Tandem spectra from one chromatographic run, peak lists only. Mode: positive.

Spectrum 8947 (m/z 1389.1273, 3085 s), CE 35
> 50 %: 1369.1688 | 15–50 %: 1350.9711 / 1352.9291 / 1359.0105 | 4–15 %: 704.6848 / 1030.1201

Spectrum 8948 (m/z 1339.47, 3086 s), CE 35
> 50 %: 1302.2668 | 15–50 %: 483.4636 / 855.0636 / 1189.9470 / 1262.0338 | 4–15 %: 1063.6823 / 1134.5233 / 1197.1515

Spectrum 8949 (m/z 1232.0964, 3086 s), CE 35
> 50 %: 1181.1556 / 1207.4347 / 1210.7545 / 1213.9261 / 1219.2943 | 15–50 %: 1136.6765 / 1148.3173 / 1160.8483 / 1187.4177 / 1193.6638 / 1194.2827 / 1204.0068 / 1208.1575 / 1214.7161

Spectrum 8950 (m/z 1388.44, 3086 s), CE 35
> 50 %: 1158.0366 / 1376.4613 | 15–50 %: 396.3023 / 1322.1002 / 1364.3419 / 1371.6808

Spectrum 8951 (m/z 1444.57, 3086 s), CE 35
> 50 %: 759.0203 / 1013.5553 | 15–50 %: 542.9279

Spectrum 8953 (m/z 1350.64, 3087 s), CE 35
> 50 %: 1342.4576 | 15–50 %: 779.7517 / 1128.1918 | 4–15 %: 1031.3037

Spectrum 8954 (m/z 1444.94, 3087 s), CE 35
> 50 %: 579.6538 / 751.8362

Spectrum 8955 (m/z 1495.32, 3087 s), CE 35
> 50 %: 509.3211 / 1486.7450 | 15–50 %: 1373.9758

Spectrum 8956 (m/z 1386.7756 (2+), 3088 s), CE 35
> 50 %: 1917.6144 / 1970.3650 / 1977.3898 / 1988.8453 | 15–50 %: 1845.8684 / 1924.6560 / 1938.2751 / 1983.2784 | 4–15 %: 1360.1055 / 1904.5575 / 1919.7306 / 1928.9192 / 1958.3788 / 1971.4084

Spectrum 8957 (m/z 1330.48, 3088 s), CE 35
> 50 %: 370.2294 / 1312.6418 | 15–50 %: 400.2572 / 706.4159 / 909.6470 / 957.1064 / 1154.5214 / 1231.5398 / 1247.8627

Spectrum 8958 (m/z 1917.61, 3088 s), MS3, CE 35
> 50 %: 1876.4863 / 1904.6182 | 4–15 %: 1831.7629 / 1861.6208 / 1874.1680 / 1892.3088 / 1908.0410 / 1909.1589 / 1913.2144 | ≤ 4 %: 1738.7700 / 1875.8074 / 1892.9109 / 1897.1252

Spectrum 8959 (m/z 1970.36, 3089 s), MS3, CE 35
> 50 %: 1930.8706 / 1953.9907 / 1956.9319 | 15–50 %: 1847.6199 / 1897.5361 / 1913.6511 / 1927.5132 / 1932.4722 / 1948.7522 / 1951.8091 / 1959.6921 / 1964.7869 | 4–15 %: 1844.5359 / 1859.5237

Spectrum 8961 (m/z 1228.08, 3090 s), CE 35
> 50 %: 695.8245 / 895.3932 / 1096.8101 / 1206.0549 / 1209.1630 | 15–50 %: 582.1592 / 823.8369 / 928.6416 / 931.3328 / 1012.4260 / 1106.5112 / 1143.8984 / 1176.7134 / 1202.8822

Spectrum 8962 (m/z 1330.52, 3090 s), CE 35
> 50 %: 782.3046 / 1312.8619 | 15–50 %: 442.1108 / 544.4916 / 1038.6907 / 1296.5481

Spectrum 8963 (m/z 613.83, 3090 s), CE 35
> 50 %: 586.3406 / 595.9373 | 15–50 %: 350.1072 / 397.2750 / 557.1075 / 565.7062 / 568.2125 / 596.5515 / 597.3383 | 4–15 %: 352.9344 / 353.9510 / 493.7025 / 494.4924

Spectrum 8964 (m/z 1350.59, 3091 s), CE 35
> 50 %: 1185.8220 / 1254.1077 | 15–50 %: 1093.5591 / 1305.5928 / 1322.3632 | 4–15 %: 552.1934 / 1010.6493

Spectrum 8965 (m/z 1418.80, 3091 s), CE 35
> 50 %: 743.4083 / 746.5507 / 1325.0908 / 1396.2100 | 15–50 %: 754.3019 / 833.8874 / 1107.2864 / 1174.8181 / 1308.7970 / 1391.0913

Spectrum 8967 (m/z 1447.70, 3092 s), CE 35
> 50 %: 1204.2196 / 1312.4718 | 15–50 %: 909.8804 / 1274.8451 | 4–15 %: 965.3920 / 1428.1871

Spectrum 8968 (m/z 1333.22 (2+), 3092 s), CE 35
> 50 %: 1959.0775 / 1964.6666 / 1981.8221 / 1986.1575 | 15–50 %: 1895.0935 / 1942.0145 / 1960.6283 / 1966.8065 / 1968.5081 / 1983.6361 | 4–15 %: 1727.1969 / 1872.0409 / 1993.7760 / 1996.7635

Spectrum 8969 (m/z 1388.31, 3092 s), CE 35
> 50 %: 1343.1423 / 1344.0519 | 15–50 %: 773.5891 / 906.6433 / 1128.9276 / 1162.1593

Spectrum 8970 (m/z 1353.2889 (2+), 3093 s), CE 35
> 50 %: 1905.6315 | 15–50 %: 1893.0565 / 1904.3411 / 1966.5535 / 1967.7318 / 1972.0177 / 1987.4353 | 4–15 %: 1866.8561 / 1924.5140 / 1956.3097 / 1970.9220 / 1984.5946 / 1985.7864 / 1992.1213

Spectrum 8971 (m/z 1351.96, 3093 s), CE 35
> 50 %: 460.8069 / 561.4146

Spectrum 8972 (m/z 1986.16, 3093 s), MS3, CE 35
> 50 %: 1972.0205 | 15–50 %: 1962.3772 / 1977.0815 | 4–15 %: 1834.1770 / 1847.5315 / 1863.8577 / 1877.6064 / 1917.0530 / 1917.9802 / 1926.4277 / 1932.1785 / 1941.7676 / 1944.1379 / 1979.6445

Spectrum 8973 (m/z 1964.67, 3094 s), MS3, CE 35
> 50 %: 1878.4639 / 1920.8491 / 1944.3228 | 15–50 %: 1862.1099 / 1901.0037 / 1913.5376 / 1933.6809 / 1936.2297 / 1948.5317 / 1950.2356 | 4–15 %: 1902.1941 / 1915.5134 / 1932.1121 / 1945.8311

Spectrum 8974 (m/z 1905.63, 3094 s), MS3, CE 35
> 50 %: 1819.0411 | 15–50 %: 1871.2379 / 1880.8591 / 1887.6995 / 1900.3982 | 4–15 %: 1316.1755 / 1669.9252 / 1819.8358 / 1848.4509 / 1857.9510 / 1861.8364 / 1867.9501 / 1882.1503 / 1899.4055

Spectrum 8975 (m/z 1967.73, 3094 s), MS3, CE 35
> 50 %: 1827.0576 / 1908.2791 / 1922.9023 / 1953.7561 | 15–50 %: 1792.3767 / 1836.2683 / 1898.7336 / 1905.6023 / 1913.6907 / 1920.9961 / 1928.1877 / 1933.1877 / 1947.1030 / 1965.1143

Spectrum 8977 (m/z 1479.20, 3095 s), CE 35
> 50 %: 836.2612 / 1302.7635 | 15–50 %: 570.1753 / 664.4958 / 975.2811 / 1160.3427

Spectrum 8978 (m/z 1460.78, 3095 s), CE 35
> 50 %: 989.5674 / 1309.3896 / 1315.8120 | 15–50 %: 1044.4515

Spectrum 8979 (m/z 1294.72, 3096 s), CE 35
> 50 %: 604.3964 / 1266.3047 | 15–50 %: 579.2219 / 779.1879 / 1172.8423 / 1221.2419 | 4–15 %: 1180.8693

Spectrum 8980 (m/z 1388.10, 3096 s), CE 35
> 50 %: 1369.4858 | 4–15 %: 515.7834 / 871.6730 / 1132.0410 / 1162.3535 / 1290.0574 / 1315.4067 / 1316.3652 | ≤ 4 %: 704.0690

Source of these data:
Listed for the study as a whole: food metagenome, blank sample
MS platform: LTQ-FT (Thermo Fisher Scientific)
This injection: food: Bread; organism: food metagenome
Study: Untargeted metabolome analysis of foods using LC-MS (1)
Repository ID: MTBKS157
